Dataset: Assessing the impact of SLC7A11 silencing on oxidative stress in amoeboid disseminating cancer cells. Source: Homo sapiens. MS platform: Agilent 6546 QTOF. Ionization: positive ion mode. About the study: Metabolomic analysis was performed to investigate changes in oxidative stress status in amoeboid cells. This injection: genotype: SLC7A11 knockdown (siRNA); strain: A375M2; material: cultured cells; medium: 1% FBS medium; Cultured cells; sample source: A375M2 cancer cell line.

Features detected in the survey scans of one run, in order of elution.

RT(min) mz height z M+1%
14.34 267.117 6.5e3 - -
14.36 589.447 1.6e4 - -
14.36 610.801 5.6e3 - -
14.37 360.271 1.5e4 1 28
14.41 518.317 2.4e4 1 36
14.41 355.329 1.3e4 - -
14.41 126.935 6.1e3 - -
14.42 467.392 7.8e3 - -
14.42 235.128 6.6e3 - -
14.42 418.880 5.7e3 - -
14.44 497.339 1.4e4 1 29
14.44 270.277 6.9e3 - -
14.46 163.106 5.5e3 - -
14.47 608.230 2.0e4 1 38
14.47 332.596 8.4e3 - -
14.47 664.196 5.6e3 - -
14.49 626.240 1.8e4 1 32
14.49 336.175 9.2e3 - -
14.49 710.190 7.6e3 - -
14.54 337.195 8.7e3 - -
14.56 334.292 5.6e3 - -
14.58 183.111 5.3e3 - -
14.59 523.175 1.8e4 1 31
14.59 226.251 8.7e3 - -
14.61 318.298 6.0e3 - -
14.61 396.894 5.8e3 - -
14.63 213.144 1.1e4 - -
14.66 491.127 7.9e3 - -
14.66 632.784 5.6e3 - -
14.68 373.217 6.5e3 - -
14.68 189.021 5.7e3 - -
14.71 212.116 1.3e4 - -
14.74 119.084 1.5e4 - -
14.74 191.105 1.3e4 - -
14.74 339.334 5.8e3 - -
14.76 172.168 7.0e3 - -
14.76 418.875 6.0e3 - -
14.76 142.157 5.8e3 - -
14.84 355.329 7.5e3 - -
14.86 271.272 1.4e4 1 21
